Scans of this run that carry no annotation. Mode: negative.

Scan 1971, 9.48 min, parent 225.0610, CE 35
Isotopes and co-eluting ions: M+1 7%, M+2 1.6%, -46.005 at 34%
# m/z, intensità [%]
179.0684, 100

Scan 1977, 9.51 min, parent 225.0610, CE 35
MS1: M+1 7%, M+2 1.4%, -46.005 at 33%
# m/z, intensità [%]
178.9948, 100

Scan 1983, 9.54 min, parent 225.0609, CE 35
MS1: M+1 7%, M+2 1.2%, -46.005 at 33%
# m/z, intensità [%]
178.9569, 100

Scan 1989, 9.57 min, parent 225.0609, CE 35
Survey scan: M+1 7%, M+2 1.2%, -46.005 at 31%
# m/z, intensità [%]
179.0636, 100

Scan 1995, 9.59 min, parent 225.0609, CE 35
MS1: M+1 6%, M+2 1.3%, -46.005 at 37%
# m/z, intensità [%]
179.0403, 100

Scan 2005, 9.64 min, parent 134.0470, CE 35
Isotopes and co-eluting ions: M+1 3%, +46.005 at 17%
# m/z, intensità [%]
87.1918, 23
88.0946, 100
107.0393, 43
116.0966, 24

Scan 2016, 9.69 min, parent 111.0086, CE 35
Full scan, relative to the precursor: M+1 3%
# m/z, intensità [%]
66.9716, 100

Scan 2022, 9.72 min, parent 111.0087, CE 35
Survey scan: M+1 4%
# m/z, intensità [%]
66.9920, 100

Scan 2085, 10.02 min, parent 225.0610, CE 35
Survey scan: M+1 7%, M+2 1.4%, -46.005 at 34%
# m/z, intensità [%]
178.9807, 100

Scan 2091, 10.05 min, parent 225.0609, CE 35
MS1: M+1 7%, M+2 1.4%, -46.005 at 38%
# m/z, intensità [%]
178.9889, 100

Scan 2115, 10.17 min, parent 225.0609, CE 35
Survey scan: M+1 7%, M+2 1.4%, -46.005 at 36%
# m/z, intensità [%]
179.0785, 100

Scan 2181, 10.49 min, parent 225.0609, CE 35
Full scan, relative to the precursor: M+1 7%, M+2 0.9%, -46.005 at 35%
# m/z, intensità [%]
178.9801, 100

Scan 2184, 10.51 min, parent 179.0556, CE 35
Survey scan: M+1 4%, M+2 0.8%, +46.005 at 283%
# m/z, intensità [%]
87.0916, 11
89.0101, 35
113.0995, 5
117.1323, 5
118.9711, 16
131.0458, 9
135.0949, 7
143.0633, 36
159.1342, 7
161.0423, 100

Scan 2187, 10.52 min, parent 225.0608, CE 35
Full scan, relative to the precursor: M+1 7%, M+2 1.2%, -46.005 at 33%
# m/z, intensità [%]
178.9382, 100

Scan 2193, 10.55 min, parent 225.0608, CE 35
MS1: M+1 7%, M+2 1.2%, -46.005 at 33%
# m/z, intensità [%]
179.0822, 100

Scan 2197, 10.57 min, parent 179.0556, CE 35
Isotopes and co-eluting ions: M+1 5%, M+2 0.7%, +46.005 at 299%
# m/z, intensità [%]
87.0719, 9
89.0091, 41
101.1024, 8
113.0246, 14
117.1465, 6
119.1408, 23
131.0569, 11
134.9752, 9
141.1156, 5
143.1180, 40
149.0381, 6
159.1128, 8
161.1027, 100

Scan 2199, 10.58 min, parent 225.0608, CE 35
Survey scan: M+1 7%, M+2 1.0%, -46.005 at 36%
# m/z, intensità [%]
178.9590, 100

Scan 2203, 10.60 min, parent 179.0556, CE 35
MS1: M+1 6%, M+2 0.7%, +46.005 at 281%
# m/z, intensità [%]
71.0245, 5
87.0574, 10
89.0701, 39
113.1540, 7
117.1028, 6
119.0128, 14
131.0698, 10
135.0844, 8
143.0424, 41
149.0611, 5
159.0127, 9
161.1011, 100

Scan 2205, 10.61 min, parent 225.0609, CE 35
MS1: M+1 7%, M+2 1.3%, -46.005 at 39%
# m/z, intensità [%]
179.0082, 100

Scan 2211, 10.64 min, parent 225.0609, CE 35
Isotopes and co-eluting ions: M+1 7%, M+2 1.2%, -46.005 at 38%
# m/z, intensità [%]
179.0038, 100

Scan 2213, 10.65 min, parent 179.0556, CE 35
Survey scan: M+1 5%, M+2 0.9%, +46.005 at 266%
# m/z, intensità [%]
87.0376, 6
89.0321, 45
101.0504, 6
113.0911, 6
116.9250, 4
118.9793, 16
130.9424, 10
135.0871, 7
143.0269, 32
148.9592, 6
159.0261, 7
161.0111, 100

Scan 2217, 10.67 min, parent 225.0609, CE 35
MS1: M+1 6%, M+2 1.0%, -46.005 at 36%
# m/z, intensità [%]
178.9786, 100

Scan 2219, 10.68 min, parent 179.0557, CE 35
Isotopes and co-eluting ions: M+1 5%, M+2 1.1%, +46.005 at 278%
# m/z, intensità [%]
87.0673, 9
89.0768, 43
99.1121, 5
101.1069, 6
112.9889, 11
117.0677, 7
118.9798, 25
131.0622, 16
134.9637, 5
140.9732, 4
142.9595, 58
149.0354, 6
159.0686, 9
161.0784, 100

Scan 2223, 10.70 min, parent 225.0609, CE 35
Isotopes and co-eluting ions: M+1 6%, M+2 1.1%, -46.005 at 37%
# m/z, intensità [%]
178.9819, 100

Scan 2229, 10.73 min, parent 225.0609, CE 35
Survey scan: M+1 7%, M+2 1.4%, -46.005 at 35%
# m/z, intensità [%]
178.9717, 100

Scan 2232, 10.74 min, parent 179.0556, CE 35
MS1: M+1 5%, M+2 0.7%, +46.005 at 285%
# m/z, intensità [%]
87.1056, 12
89.0253, 35
101.0390, 6
106.9427, 5
113.0787, 7
118.9090, 16
131.0537, 13
135.1056, 7
143.0480, 41
148.8789, 7
158.9787, 7
161.0883, 100

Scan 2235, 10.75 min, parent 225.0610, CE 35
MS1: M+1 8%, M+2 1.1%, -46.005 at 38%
# m/z, intensità [%]
178.9648, 100

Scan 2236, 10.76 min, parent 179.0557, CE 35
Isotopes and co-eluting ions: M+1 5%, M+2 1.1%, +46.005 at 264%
# m/z, intensità [%]
87.0433, 9
89.0255, 40
101.0537, 7
113.1144, 8
117.0316, 9
119.0292, 26
130.9642, 11
135.0812, 7
143.0034, 41
148.9536, 6
161.1067, 100

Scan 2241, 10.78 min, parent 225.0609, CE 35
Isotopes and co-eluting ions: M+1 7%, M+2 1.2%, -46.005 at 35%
# m/z, intensità [%]
178.9458, 100

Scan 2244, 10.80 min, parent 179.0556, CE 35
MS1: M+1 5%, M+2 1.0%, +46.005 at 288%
# m/z, intensità [%]
87.0285, 10
89.0395, 40
101.0193, 8
113.0256, 9
117.0808, 7
118.9998, 24
125.0779, 5
130.9358, 11
135.0561, 6
143.0556, 35
159.0246, 5
161.1065, 100

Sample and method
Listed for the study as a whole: Jatropha curcas, blank sample
Instrument: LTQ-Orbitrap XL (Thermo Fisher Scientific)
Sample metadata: dev stage: stage 2; organism: Jatropha curcas; tissue: fruit; isolate: KDRI2022_SE15_JC0002
Data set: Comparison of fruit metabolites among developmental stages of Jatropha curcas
